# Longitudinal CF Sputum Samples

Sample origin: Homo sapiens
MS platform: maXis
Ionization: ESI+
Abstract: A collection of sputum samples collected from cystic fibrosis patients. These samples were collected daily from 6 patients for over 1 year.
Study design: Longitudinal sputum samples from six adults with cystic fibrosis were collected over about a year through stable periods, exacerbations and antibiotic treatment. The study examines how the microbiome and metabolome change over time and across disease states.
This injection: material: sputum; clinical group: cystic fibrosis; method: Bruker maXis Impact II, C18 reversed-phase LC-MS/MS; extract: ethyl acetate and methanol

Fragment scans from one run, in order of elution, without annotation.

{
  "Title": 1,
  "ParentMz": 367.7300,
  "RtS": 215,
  "peakList": [[86.101, 18], [110.076, 16], [120.082, 28], [157.134, 46], [158.140, 18], [159.090, 16], [166.063, 26], [173.129, 45], [207.119, 31], [209.103, 26], [235.119, 100], [236.119, 18], [306.156, 19], [355.282, 16]]
}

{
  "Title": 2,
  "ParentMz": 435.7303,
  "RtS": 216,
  "peakList": [[84.046, 21], [84.082, 20], [86.098, 19], [120.082, 100], [143.119, 31], [166.087, 46], [188.069, 21], [211.143, 25], [213.085, 27], [215.141, 31], [216.144, 25], [229.158, 28], [287.133, 26], [398.168, 54]]
}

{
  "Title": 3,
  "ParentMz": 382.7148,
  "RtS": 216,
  "peakList": [[84.087, 39], [102.060, 31], [103.060, 31], [110.074, 29], [120.082, 58], [129.104, 100], [186.123, 50], [197.132, 34], [226.120, 70], [243.152, 33], [271.146, 38], [297.165, 26], [314.189, 32], [369.158, 40]]
}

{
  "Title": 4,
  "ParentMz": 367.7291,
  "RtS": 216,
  "peakList": [[86.099, 14], [110.075, 15], [120.084, 10], [157.133, 26], [162.101, 8], [166.062, 24], [173.128, 22], [181.111, 10], [207.125, 22], [209.102, 20], [235.119, 100], [236.120, 13], [304.179, 7], [306.154, 26]]
}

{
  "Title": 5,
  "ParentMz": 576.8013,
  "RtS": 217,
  "peakList": [[86.100, 14], [201.125, 14], [212.104, 12], [215.139, 11], [231.064, 24], [345.102, 26], [391.196, 35], [404.756, 46], [444.743, 19], [461.772, 11], [484.321, 100], [485.323, 32], [575.282, 12], [576.809, 12]]
}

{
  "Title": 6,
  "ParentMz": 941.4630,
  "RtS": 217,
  "peakList": [[211.143, 18], [293.111, 8], [374.206, 11], [411.256, 12], [503.251, 14], [504.250, 7], [531.204, 17], [560.264, 7], [574.321, 9], [703.361, 13], [741.341, 100], [742.349, 38], [743.354, 11], [941.459, 74]]
}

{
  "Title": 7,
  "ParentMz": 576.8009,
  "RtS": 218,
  "peakList": [[203.066, 28], [212.103, 33], [215.140, 30], [231.059, 42], [345.101, 38], [391.192, 27], [404.750, 53], [405.252, 34], [444.741, 19], [461.774, 21], [484.323, 100], [485.319, 26], [559.275, 20], [576.803, 20]]
}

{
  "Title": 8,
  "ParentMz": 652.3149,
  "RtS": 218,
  "peakList": [[145.061, 32], [201.124, 20], [203.101, 24], [243.131, 24], [303.131, 28], [386.162, 40], [404.174, 22], [598.613, 20], [629.333, 100], [629.833, 29], [646.312, 22], [646.640, 21], [646.975, 28], [652.310, 63]]
}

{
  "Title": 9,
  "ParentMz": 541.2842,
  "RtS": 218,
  "peakList": [[120.086, 17], [141.102, 18], [169.098, 33], [185.093, 13], [215.138, 17], [223.154, 16], [229.151, 29], [243.132, 19], [251.149, 38], [286.173, 100], [298.137, 21], [316.183, 64], [389.698, 16], [390.193, 11]]
}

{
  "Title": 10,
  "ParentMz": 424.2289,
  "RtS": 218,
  "peakList": [[84.084, 30], [86.101, 43], [110.074, 35], [120.083, 55], [129.103, 100], [181.061, 60], [182.041, 20], [183.150, 59], [199.070, 36], [217.086, 85], [218.087, 18], [231.165, 24], [245.080, 56], [328.216, 65]]
}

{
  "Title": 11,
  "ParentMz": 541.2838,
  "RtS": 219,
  "peakList": [[120.082, 18], [141.103, 28], [169.097, 52], [223.153, 34], [229.152, 13], [251.148, 43], [286.174, 100], [287.179, 12], [298.139, 20], [316.184, 49], [387.221, 9], [398.699, 13], [445.205, 9], [528.244, 18]]
}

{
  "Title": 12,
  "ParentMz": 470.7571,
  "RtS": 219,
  "peakList": [[86.101, 21], [120.083, 100], [129.103, 16], [201.120, 13], [207.112, 16], [215.140, 23], [231.169, 15], [233.164, 71], [243.132, 15], [248.158, 24], [261.159, 15], [282.141, 18], [446.257, 66], [447.258, 24]]
}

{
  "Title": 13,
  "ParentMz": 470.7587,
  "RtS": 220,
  "peakList": [[120.083, 100], [121.086, 10], [199.108, 9], [200.140, 10], [215.139, 15], [229.156, 6], [233.164, 61], [248.158, 22], [261.158, 10], [282.142, 13], [349.211, 12], [428.254, 11], [446.259, 54], [447.260, 9]]
}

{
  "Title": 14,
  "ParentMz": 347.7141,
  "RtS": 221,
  "peakList": [[84.050, 9], [86.100, 23], [110.075, 44], [120.083, 10], [132.105, 20], [138.069, 9], [178.134, 22], [223.154, 71], [224.158, 14], [233.139, 10], [251.149, 100], [252.151, 13], [302.159, 15], [344.169, 34]]
}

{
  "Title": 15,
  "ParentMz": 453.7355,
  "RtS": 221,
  "peakList": [[120.082, 46], [184.069, 24], [202.086, 38], [229.155, 49], [230.076, 100], [281.112, 27], [288.203, 46], [297.158, 27], [304.159, 23], [343.159, 33], [417.245, 70], [418.248, 28], [451.227, 60], [452.229, 27]]
}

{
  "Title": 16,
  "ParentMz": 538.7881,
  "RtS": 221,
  "peakList": [[86.100, 21], [120.083, 72], [136.077, 21], [201.123, 26], [215.141, 35], [233.165, 100], [243.135, 24], [261.156, 42], [277.118, 18], [286.176, 38], [295.166, 26], [361.180, 25], [474.266, 46], [538.788, 20]]
}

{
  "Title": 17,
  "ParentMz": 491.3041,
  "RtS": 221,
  "peakList": [[86.100, 26], [129.105, 36], [188.069, 27], [200.138, 21], [203.141, 20], [215.138, 21], [229.118, 22], [230.084, 17], [246.085, 18], [247.108, 21], [263.138, 100], [264.140, 33], [284.128, 18], [371.207, 23]]
}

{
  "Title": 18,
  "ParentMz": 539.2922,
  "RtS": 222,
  "peakList": [[86.101, 40], [110.074, 28], [120.082, 100], [136.074, 27], [166.089, 30], [201.124, 49], [211.144, 26], [233.167, 56], [243.132, 35], [261.157, 41], [263.136, 30], [277.119, 41], [295.163, 29], [474.263, 26]]
}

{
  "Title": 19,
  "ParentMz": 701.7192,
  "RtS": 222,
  "peakList": [[215.137, 11], [229.153, 11], [271.141, 23], [431.248, 12], [473.226, 12], [490.256, 16], [513.264, 14], [571.298, 13], [597.305, 10], [638.691, 12], [691.363, 10], [696.373, 12], [698.380, 11], [701.718, 100]]
}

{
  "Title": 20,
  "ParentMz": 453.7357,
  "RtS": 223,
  "peakList": [[120.084, 24], [173.129, 29], [184.071, 25], [185.056, 47], [201.123, 31], [202.083, 49], [230.076, 100], [281.111, 36], [288.203, 25], [304.160, 19], [343.159, 20], [416.190, 20], [417.242, 71], [451.226, 94]]
}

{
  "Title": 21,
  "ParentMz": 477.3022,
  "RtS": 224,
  "peakList": [[86.100, 15], [120.082, 17], [199.181, 100], [200.181, 14], [215.138, 32], [216.141, 13], [218.150, 10], [227.174, 48], [228.179, 16], [263.135, 9], [284.123, 35], [307.677, 17], [331.232, 13], [397.209, 28]]
}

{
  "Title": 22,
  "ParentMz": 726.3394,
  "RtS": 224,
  "peakList": [[129.107, 15], [215.138, 20], [229.153, 30], [329.160, 16], [367.163, 19], [471.198, 17], [477.225, 22], [542.234, 31], [543.239, 15], [723.309, 16], [723.366, 32], [723.413, 15], [724.360, 28], [726.335, 100]]
}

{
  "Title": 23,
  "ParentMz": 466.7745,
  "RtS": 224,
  "peakList": [[115.078, 31], [120.082, 57], [136.079, 35], [158.118, 69], [159.088, 31], [201.124, 100], [243.134, 31], [265.157, 31], [279.130, 39], [342.197, 33], [375.256, 72], [375.768, 38], [428.283, 36], [464.721, 57]]
}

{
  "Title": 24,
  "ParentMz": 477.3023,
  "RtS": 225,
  "peakList": [[86.099, 35], [129.105, 26], [155.082, 28], [199.181, 100], [215.139, 60], [216.147, 21], [218.148, 23], [227.175, 89], [228.177, 23], [229.155, 33], [245.186, 24], [284.126, 32], [331.232, 24], [397.213, 23]]
}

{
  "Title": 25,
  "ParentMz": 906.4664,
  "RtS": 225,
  "peakList": [[213.165, 5], [229.159, 8], [302.118, 7], [313.198, 5], [358.139, 5], [391.201, 5], [628.280, 9], [645.282, 7], [677.402, 7], [758.358, 6], [902.509, 6], [903.507, 10], [904.493, 10], [906.467, 100]]
}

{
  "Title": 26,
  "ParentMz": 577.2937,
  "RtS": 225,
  "peakList": [[86.101, 37], [118.088, 46], [120.083, 50], [159.091, 43], [188.070, 37], [212.103, 90], [212.142, 36], [231.168, 78], [240.099, 100], [255.145, 58], [336.137, 74], [345.099, 47], [485.314, 59], [539.170, 42]]
}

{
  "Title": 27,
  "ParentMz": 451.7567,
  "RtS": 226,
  "peakList": [[120.082, 19], [173.128, 100], [184.073, 14], [185.057, 12], [201.122, 17], [202.081, 23], [230.077, 37], [237.136, 20], [254.159, 19], [271.177, 11], [288.204, 14], [351.698, 19], [417.245, 31], [449.242, 12]]
}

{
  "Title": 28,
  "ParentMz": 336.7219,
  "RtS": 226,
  "peakList": [[86.100, 24], [112.090, 11], [132.102, 12], [155.083, 17], [157.108, 11], [169.110, 32], [186.137, 11], [197.104, 28], [214.128, 29], [282.192, 17], [299.217, 100], [300.219, 11], [326.226, 13], [327.214, 41]]
}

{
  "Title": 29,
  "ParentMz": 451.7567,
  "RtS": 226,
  "peakList": [[120.081, 9], [173.130, 100], [174.131, 8], [201.121, 30], [202.083, 8], [229.156, 10], [230.078, 8], [237.133, 12], [254.161, 22], [302.167, 9], [351.699, 21], [401.228, 17], [417.243, 10], [449.230, 8]]
}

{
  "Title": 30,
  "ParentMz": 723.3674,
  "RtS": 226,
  "peakList": [[86.102, 22], [120.081, 24], [185.165, 100], [186.164, 26], [213.159, 96], [214.166, 20], [232.137, 20], [263.139, 23], [442.261, 23], [604.298, 24], [717.353, 33], [720.388, 99], [721.402, 55], [723.364, 89]]
}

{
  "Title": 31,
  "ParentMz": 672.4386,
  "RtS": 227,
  "peakList": [[120.083, 24], [159.096, 8], [166.088, 7], [187.105, 14], [189.087, 9], [197.126, 8], [251.120, 17], [277.116, 8], [359.160, 6], [415.231, 11], [559.349, 13], [607.361, 6], [655.407, 10], [672.440, 100]]
}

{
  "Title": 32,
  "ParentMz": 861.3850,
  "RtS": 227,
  "peakList": [[366.137, 1], [441.226, 1], [572.276, 1], [575.225, 1], [630.798, 1], [686.384, 1], [822.852, 1], [834.403, 1], [851.379, 1], [858.460, 1], [858.801, 1], [859.422, 2], [859.508, 1], [861.387, 100]]
}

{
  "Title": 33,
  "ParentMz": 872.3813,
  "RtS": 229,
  "peakList": [[843.374, 1], [843.619, 1], [843.879, 2], [861.150, 1], [861.623, 1], [869.386, 1], [869.619, 1], [869.882, 3], [870.126, 2], [870.374, 2], [870.464, 1], [870.628, 2], [870.863, 1], [872.381, 100]]
}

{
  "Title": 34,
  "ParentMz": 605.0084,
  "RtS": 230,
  "peakList": [[129.105, 10], [159.094, 10], [187.146, 12], [215.138, 18], [226.115, 13], [229.150, 10], [263.140, 15], [571.299, 10], [588.364, 11], [602.350, 11], [602.804, 18], [603.298, 21], [603.375, 10], [605.007, 100]]
}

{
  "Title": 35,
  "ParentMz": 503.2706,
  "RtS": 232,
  "peakList": [[169.097, 19], [186.125, 25], [197.093, 22], [201.123, 100], [214.119, 56], [230.076, 33], [288.202, 41], [329.145, 78], [330.144, 18], [379.194, 20], [397.206, 60], [414.231, 25], [417.247, 48], [451.228, 31]]
}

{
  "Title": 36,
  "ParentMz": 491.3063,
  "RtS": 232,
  "peakList": [[86.100, 33], [102.058, 42], [120.086, 27], [155.083, 26], [201.124, 48], [203.141, 65], [215.142, 29], [256.128, 39], [263.138, 72], [284.124, 100], [285.123, 25], [383.275, 48], [468.241, 26], [468.368, 42]]
}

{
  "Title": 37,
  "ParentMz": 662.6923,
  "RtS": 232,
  "peakList": [[86.101, 18], [145.097, 51], [173.093, 63], [215.139, 17], [299.167, 17], [376.184, 16], [415.252, 27], [419.154, 17], [522.967, 18], [605.338, 19], [605.687, 16], [660.316, 13], [660.375, 32], [662.691, 100]]
}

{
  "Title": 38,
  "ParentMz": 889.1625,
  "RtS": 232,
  "peakList": [[215.140, 5], [415.207, 4], [843.130, 42], [843.370, 83], [843.627, 66], [843.874, 100], [844.132, 42], [844.377, 19], [844.620, 26], [844.871, 6], [862.137, 4], [870.604, 6], [885.449, 9], [887.492, 5]]
}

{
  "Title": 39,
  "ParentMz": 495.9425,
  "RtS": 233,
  "peakList": [[120.083, 33], [127.087, 15], [129.104, 19], [145.097, 12], [147.114, 19], [173.094, 18], [215.140, 13], [235.107, 20], [244.090, 25], [247.075, 21], [294.180, 41], [295.182, 16], [396.153, 26], [495.938, 100]]
}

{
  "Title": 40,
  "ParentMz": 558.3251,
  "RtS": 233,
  "peakList": [[120.082, 47], [201.123, 84], [215.140, 100], [217.134, 38], [229.156, 71], [231.173, 44], [243.133, 50], [251.100, 38], [298.174, 42], [302.134, 55], [314.149, 43], [332.155, 54], [445.242, 38], [495.942, 53]]
}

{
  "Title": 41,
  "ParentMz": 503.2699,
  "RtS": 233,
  "peakList": [[120.084, 43], [159.094, 40], [186.123, 58], [197.091, 77], [201.122, 90], [214.119, 70], [229.117, 42], [288.204, 50], [308.196, 33], [329.145, 97], [397.207, 100], [398.207, 40], [417.244, 66], [451.225, 36]]
}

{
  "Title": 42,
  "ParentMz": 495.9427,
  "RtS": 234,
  "peakList": [[86.101, 19], [115.052, 28], [120.082, 24], [132.101, 19], [145.097, 21], [171.114, 18], [215.139, 29], [216.100, 24], [235.104, 20], [244.093, 79], [245.093, 22], [294.179, 23], [315.124, 38], [396.153, 100]]
}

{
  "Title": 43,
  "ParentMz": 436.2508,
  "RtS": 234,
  "peakList": [[86.101, 61], [129.104, 39], [143.120, 83], [157.098, 92], [158.101, 24], [166.087, 100], [171.115, 28], [215.133, 16], [225.160, 16], [226.120, 45], [270.185, 35], [271.147, 31], [279.170, 51], [386.178, 33]]
}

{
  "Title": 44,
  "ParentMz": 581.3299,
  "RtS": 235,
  "peakList": [[120.082, 11], [129.103, 10], [203.139, 23], [233.148, 25], [299.200, 9], [390.241, 15], [390.741, 9], [486.248, 14], [496.360, 41], [497.367, 10], [517.339, 9], [556.790, 9], [579.749, 25], [581.327, 100]]
}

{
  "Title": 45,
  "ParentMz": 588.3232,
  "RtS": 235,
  "peakList": [[120.083, 39], [215.132, 13], [229.152, 30], [231.100, 14], [233.164, 100], [234.168, 19], [261.158, 48], [344.181, 29], [457.263, 14], [460.244, 16], [515.782, 15], [573.337, 36], [574.330, 19], [588.319, 38]]
}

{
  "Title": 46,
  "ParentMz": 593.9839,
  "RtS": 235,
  "peakList": [[120.085, 23], [129.105, 24], [136.078, 17], [147.114, 17], [201.122, 21], [229.119, 22], [229.153, 41], [502.303, 21], [545.332, 25], [590.666, 59], [591.003, 39], [591.336, 43], [591.654, 18], [593.988, 100]]
}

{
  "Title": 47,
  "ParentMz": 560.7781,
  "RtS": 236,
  "peakList": [[129.103, 12], [132.104, 26], [201.124, 14], [223.109, 100], [231.173, 21], [242.146, 23], [251.100, 62], [285.155, 13], [287.133, 28], [380.142, 83], [381.152, 16], [398.169, 45], [493.232, 27], [497.234, 31]]
}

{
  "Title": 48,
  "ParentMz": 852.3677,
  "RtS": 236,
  "peakList": [[593.333, 6], [843.140, 7], [843.629, 16], [843.889, 11], [845.590, 6], [848.850, 6], [849.144, 7], [849.413, 12], [849.724, 8], [850.304, 6], [850.418, 10], [850.456, 12], [850.708, 10], [852.367, 100]]
}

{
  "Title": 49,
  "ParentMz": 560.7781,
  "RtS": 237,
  "peakList": [[132.103, 28], [213.086, 13], [223.107, 100], [224.110, 16], [231.170, 26], [251.101, 72], [270.105, 13], [287.133, 25], [380.144, 91], [381.147, 20], [398.166, 77], [469.238, 12], [493.226, 23], [497.231, 25]]
}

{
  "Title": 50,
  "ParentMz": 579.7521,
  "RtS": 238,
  "peakList": [[136.077, 13], [223.112, 12], [229.151, 11], [263.147, 9], [464.669, 17], [473.677, 9], [523.214, 21], [523.710, 16], [538.371, 12], [539.363, 11], [576.356, 43], [576.861, 40], [577.358, 13], [579.751, 100]]
}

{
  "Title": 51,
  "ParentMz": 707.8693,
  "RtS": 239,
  "peakList": [[243.132, 26], [284.195, 26], [298.175, 21], [413.235, 100], [414.243, 21], [415.253, 91], [430.156, 23], [562.325, 25], [576.299, 45], [583.783, 52], [584.284, 22], [640.327, 33], [640.827, 28], [707.872, 56]]
}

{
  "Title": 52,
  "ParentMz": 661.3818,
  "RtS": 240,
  "peakList": [[101.074, 33], [143.119, 24], [167.082, 17], [171.113, 29], [185.097, 15], [215.137, 61], [219.150, 15], [248.141, 18], [280.166, 16], [298.176, 23], [299.170, 100], [362.204, 27], [415.249, 53], [446.236, 21]]
}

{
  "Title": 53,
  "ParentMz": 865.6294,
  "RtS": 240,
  "peakList": [[860.626, 56], [860.886, 46], [861.119, 88], [861.386, 72], [861.629, 73], [861.873, 20], [861.920, 21], [862.122, 21], [862.380, 29], [863.374, 29], [863.458, 30], [863.612, 20], [863.969, 21], [865.624, 100]]
}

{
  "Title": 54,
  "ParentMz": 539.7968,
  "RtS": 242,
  "peakList": [[86.101, 17], [120.081, 11], [173.129, 100], [174.132, 10], [201.123, 23], [212.107, 12], [229.118, 9], [229.152, 12], [263.139, 33], [297.154, 52], [325.148, 38], [325.184, 20], [438.236, 20], [524.289, 12]]
}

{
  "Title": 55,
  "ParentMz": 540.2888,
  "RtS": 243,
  "peakList": [[86.101, 10], [120.083, 8], [136.079, 11], [155.081, 6], [166.085, 6], [173.129, 100], [201.123, 38], [212.102, 8], [229.155, 12], [263.138, 25], [277.116, 6], [279.165, 8], [297.151, 15], [386.196, 7]]
}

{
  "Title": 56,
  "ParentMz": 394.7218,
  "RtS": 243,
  "peakList": [[86.100, 65], [102.055, 16], [120.082, 26], [132.105, 16], [145.099, 95], [173.090, 100], [197.129, 40], [199.185, 23], [215.142, 27], [243.132, 40], [279.170, 15], [302.133, 84], [303.134, 19], [314.179, 16]]
}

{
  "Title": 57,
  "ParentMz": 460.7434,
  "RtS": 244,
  "peakList": [[120.082, 100], [130.067, 15], [132.100, 19], [159.093, 16], [166.087, 17], [184.069, 27], [185.059, 23], [185.131, 36], [191.118, 19], [230.077, 31], [279.169, 36], [285.188, 16], [400.186, 20], [431.268, 16]]
}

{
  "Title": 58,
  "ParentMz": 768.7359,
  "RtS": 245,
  "peakList": [[133.061, 6], [145.102, 5], [173.091, 8], [262.118, 6], [316.147, 5], [346.143, 5], [459.272, 6], [608.417, 14], [618.980, 5], [765.383, 6], [765.501, 13], [766.379, 5], [766.510, 8], [768.733, 100]]
}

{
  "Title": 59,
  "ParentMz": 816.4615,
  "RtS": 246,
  "peakList": [[159.094, 21], [272.173, 29], [297.161, 26], [315.168, 42], [428.254, 31], [483.231, 21], [501.242, 21], [518.300, 16], [541.330, 17], [596.307, 28], [614.327, 61], [615.333, 22], [709.399, 17], [816.462, 100]]
}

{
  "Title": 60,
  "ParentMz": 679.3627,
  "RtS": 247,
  "peakList": [[120.081, 19], [159.094, 14], [202.080, 16], [215.139, 15], [229.169, 17], [263.141, 34], [302.147, 25], [349.154, 15], [448.213, 18], [465.205, 15], [653.378, 14], [667.823, 14], [677.342, 24], [679.365, 100]]
}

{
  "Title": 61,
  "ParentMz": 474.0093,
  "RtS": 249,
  "peakList": [[104.056, 46], [130.091, 79], [136.079, 100], [147.115, 67], [215.120, 40], [243.112, 37], [251.102, 38], [253.167, 66], [254.169, 40], [270.192, 61], [271.196, 45], [278.149, 77], [391.231, 61], [469.793, 43]]
}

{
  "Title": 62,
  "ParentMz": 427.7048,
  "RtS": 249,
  "peakList": [[132.083, 28], [159.091, 39], [187.089, 23], [188.069, 22], [256.103, 26], [270.123, 98], [271.129, 21], [276.141, 20], [298.122, 31], [326.140, 18], [369.179, 22], [383.670, 19], [392.184, 50], [427.703, 100]]
}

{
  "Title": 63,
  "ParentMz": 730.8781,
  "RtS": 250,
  "peakList": [[159.092, 16], [202.083, 51], [215.140, 17], [259.103, 81], [372.186, 36], [415.252, 21], [429.213, 15], [504.275, 45], [505.289, 16], [571.349, 32], [572.348, 19], [699.407, 17], [722.376, 17], [730.874, 100]]
}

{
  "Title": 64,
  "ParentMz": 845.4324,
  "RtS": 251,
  "peakList": [[120.083, 16], [415.253, 78], [416.253, 15], [562.324, 16], [638.306, 10], [778.382, 12], [787.384, 10], [842.866, 10], [843.120, 16], [843.172, 15], [843.373, 41], [843.621, 64], [843.877, 32], [845.429, 100]]
}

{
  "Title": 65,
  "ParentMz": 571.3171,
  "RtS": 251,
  "peakList": [[86.100, 29], [129.105, 72], [145.061, 18], [166.088, 18], [199.181, 25], [217.137, 27], [227.175, 51], [249.160, 24], [258.143, 100], [259.150, 22], [265.154, 20], [362.203, 41], [371.237, 19], [393.251, 20]]
}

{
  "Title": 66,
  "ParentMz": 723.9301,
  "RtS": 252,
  "peakList": [[136.077, 20], [187.142, 21], [229.153, 100], [230.156, 17], [316.148, 80], [401.243, 27], [425.774, 31], [429.233, 67], [509.809, 64], [510.321, 20], [695.353, 18], [721.409, 26], [722.324, 54], [723.930, 79]]
}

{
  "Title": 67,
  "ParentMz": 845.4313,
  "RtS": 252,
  "peakList": [[229.158, 27], [302.147, 12], [415.256, 44], [416.247, 13], [562.323, 19], [563.319, 13], [705.283, 14], [786.883, 16], [842.400, 15], [843.118, 19], [843.370, 35], [843.636, 72], [843.883, 64], [845.428, 100]]
}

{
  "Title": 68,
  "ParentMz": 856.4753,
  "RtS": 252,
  "peakList": [[215.138, 17], [571.743, 15], [593.289, 17], [610.777, 16], [629.298, 31], [630.310, 21], [840.734, 15], [843.096, 15], [852.455, 15], [853.138, 22], [853.941, 16], [854.393, 16], [854.453, 22], [856.472, 100]]
}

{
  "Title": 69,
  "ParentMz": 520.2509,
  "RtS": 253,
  "peakList": [[86.100, 11], [132.101, 8], [187.086, 12], [188.085, 11], [217.133, 11], [230.129, 17], [235.115, 14], [237.121, 30], [258.126, 10], [263.139, 100], [264.146, 7], [272.172, 10], [395.187, 7], [426.173, 6]]
}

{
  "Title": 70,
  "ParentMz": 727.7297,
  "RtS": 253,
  "peakList": [[187.144, 100], [188.143, 11], [215.139, 38], [301.159, 6], [312.154, 4], [330.164, 13], [350.185, 4], [529.267, 4], [591.271, 7], [645.115, 5], [657.868, 7], [693.704, 5], [722.397, 6], [727.724, 51]]
}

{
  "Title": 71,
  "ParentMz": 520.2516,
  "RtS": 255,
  "peakList": [[120.084, 20], [159.089, 9], [183.149, 9], [197.127, 14], [201.126, 10], [230.130, 12], [235.113, 10], [258.122, 19], [263.140, 100], [264.140, 24], [355.165, 10], [383.269, 9], [460.166, 9], [515.282, 8]]
}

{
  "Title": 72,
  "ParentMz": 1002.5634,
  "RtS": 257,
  "peakList": [[373.185, 33], [428.249, 12], [486.271, 19], [517.299, 26], [630.392, 14], [669.332, 15], [687.343, 32], [782.415, 53], [783.411, 23], [800.427, 41], [801.434, 12], [913.516, 21], [914.518, 18], [1002.563, 100]]
}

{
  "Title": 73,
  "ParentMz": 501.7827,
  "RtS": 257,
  "peakList": [[86.099, 58], [159.092, 100], [159.113, 76], [203.138, 51], [272.172, 41], [287.171, 21], [297.153, 28], [300.168, 39], [315.167, 26], [373.186, 72], [400.250, 22], [410.241, 33], [483.240, 20], [486.272, 22]]
}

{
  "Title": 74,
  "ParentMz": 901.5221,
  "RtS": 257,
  "peakList": [[243.134, 9], [415.215, 43], [416.219, 9], [500.303, 14], [528.303, 58], [529.299, 21], [613.393, 12], [623.375, 9], [641.381, 45], [642.391, 19], [657.345, 12], [770.429, 27], [771.437, 15], [901.523, 100]]
}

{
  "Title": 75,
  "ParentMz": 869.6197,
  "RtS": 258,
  "peakList": [[459.249, 27], [710.287, 25], [750.374, 23], [763.927, 16], [794.769, 16], [849.215, 16], [854.374, 16], [856.949, 18], [866.438, 21], [866.885, 28], [867.370, 21], [867.484, 24], [867.809, 16], [869.616, 100]]
}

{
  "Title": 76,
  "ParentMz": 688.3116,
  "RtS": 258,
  "peakList": [[104.055, 22], [130.065, 9], [159.093, 100], [187.086, 10], [240.097, 44], [290.131, 12], [295.134, 11], [301.153, 22], [302.157, 9], [318.128, 15], [318.183, 19], [371.136, 15], [529.220, 14], [557.219, 15]]
}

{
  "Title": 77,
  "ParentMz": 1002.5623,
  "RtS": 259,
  "peakList": [[373.183, 29], [486.267, 23], [544.295, 14], [630.375, 13], [687.349, 14], [782.421, 44], [783.440, 18], [801.441, 19], [817.456, 15], [913.506, 18], [913.541, 21], [914.520, 19], [1000.713, 13], [1002.556, 100]]
}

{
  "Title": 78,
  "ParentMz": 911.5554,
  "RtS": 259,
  "peakList": [[229.156, 18], [242.149, 14], [352.162, 16], [370.205, 15], [470.292, 14], [570.319, 42], [572.337, 14], [598.355, 14], [665.394, 19], [666.404, 16], [683.406, 100], [684.415, 22], [909.455, 14], [911.555, 32]]
}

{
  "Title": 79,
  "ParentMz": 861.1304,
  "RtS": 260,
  "peakList": [[217.115, 39], [263.136, 34], [654.331, 29], [738.670, 35], [750.318, 30], [777.664, 30], [795.843, 29], [816.694, 29], [827.352, 29], [842.390, 29], [844.594, 34], [858.832, 29], [858.915, 35], [861.122, 100]]
}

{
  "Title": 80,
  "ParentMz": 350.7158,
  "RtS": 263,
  "peakList": [[86.101, 14], [106.066, 27], [114.039, 59], [115.045, 10], [146.065, 10], [160.043, 100], [161.048, 10], [201.122, 54], [213.068, 10], [229.117, 30], [242.152, 13], [298.173, 10], [315.202, 19], [333.083, 12]]
}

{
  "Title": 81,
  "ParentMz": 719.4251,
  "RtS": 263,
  "peakList": [[120.084, 19], [229.155, 32], [246.089, 88], [358.215, 21], [359.171, 65], [440.289, 33], [444.263, 30], [472.254, 50], [473.260, 23], [571.327, 86], [572.330, 38], [600.338, 21], [717.411, 30], [719.425, 100]]
}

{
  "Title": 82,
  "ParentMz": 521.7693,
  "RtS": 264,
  "peakList": [[103.061, 14], [120.083, 100], [136.080, 14], [201.121, 11], [217.136, 19], [231.114, 10], [245.131, 17], [249.114, 10], [261.152, 10], [263.138, 84], [267.145, 17], [279.164, 16], [443.725, 11], [512.755, 14]]
}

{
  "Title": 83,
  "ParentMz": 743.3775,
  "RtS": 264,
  "peakList": [[215.139, 58], [216.141, 18], [217.114, 10], [229.151, 11], [279.169, 11], [465.214, 28], [467.229, 12], [576.294, 11], [584.285, 13], [612.277, 11], [730.940, 11], [731.698, 12], [741.339, 13], [743.374, 100]]
}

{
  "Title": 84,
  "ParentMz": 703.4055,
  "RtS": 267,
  "peakList": [[201.121, 11], [213.161, 13], [229.115, 11], [263.137, 94], [264.139, 21], [328.185, 100], [376.221, 29], [405.178, 15], [441.264, 54], [442.272, 12], [563.323, 14], [694.404, 17], [694.899, 11], [703.398, 46]]
}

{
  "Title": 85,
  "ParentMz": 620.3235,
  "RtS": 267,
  "peakList": [[86.099, 32], [185.097, 27], [207.111, 86], [208.117, 35], [235.110, 93], [302.152, 100], [329.152, 31], [334.171, 49], [342.198, 34], [376.190, 27], [564.313, 35], [565.319, 38], [596.011, 26], [603.305, 28]]
}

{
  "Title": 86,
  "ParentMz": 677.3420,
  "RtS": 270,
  "peakList": [[120.084, 56], [157.061, 19], [174.088, 41], [202.083, 82], [321.155, 18], [331.138, 57], [349.148, 100], [350.153, 30], [448.216, 36], [564.312, 54], [576.804, 21], [668.831, 22], [669.334, 23], [677.340, 86]]
}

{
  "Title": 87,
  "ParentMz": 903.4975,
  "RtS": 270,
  "peakList": [[213.157, 7], [229.152, 9], [342.201, 17], [441.273, 12], [477.275, 17], [478.276, 13], [588.341, 21], [589.329, 7], [637.344, 5], [677.839, 8], [826.349, 6], [843.985, 7], [899.438, 7], [903.499, 100]]
}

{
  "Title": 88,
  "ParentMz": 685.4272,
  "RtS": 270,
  "peakList": [[86.100, 28], [136.078, 100], [171.152, 25], [197.109, 33], [229.158, 33], [256.145, 41], [284.142, 37], [342.166, 22], [417.711, 53], [418.213, 22], [434.250, 37], [533.317, 25], [551.294, 22], [641.339, 33]]
}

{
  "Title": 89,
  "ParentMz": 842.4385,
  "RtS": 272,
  "peakList": [[165.100, 7], [276.130, 17], [277.141, 9], [279.171, 28], [389.223, 26], [536.289, 8], [680.332, 9], [703.359, 11], [703.847, 7], [705.377, 9], [759.895, 8], [760.408, 29], [760.904, 9], [842.440, 100]]
}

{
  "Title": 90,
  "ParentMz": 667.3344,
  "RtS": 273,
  "peakList": [[86.101, 11], [136.076, 8], [173.128, 100], [174.133, 11], [201.122, 42], [229.159, 5], [260.206, 9], [428.286, 30], [589.302, 9], [591.353, 25], [592.353, 12], [645.341, 9], [659.382, 9], [665.368, 14]]
}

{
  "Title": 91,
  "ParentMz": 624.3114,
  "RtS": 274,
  "peakList": [[86.098, 6], [120.084, 12], [185.164, 12], [187.143, 8], [213.159, 5], [227.172, 5], [229.113, 6], [247.111, 22], [410.249, 7], [444.198, 5], [501.247, 5], [519.557, 5], [570.092, 5], [622.027, 100]]
}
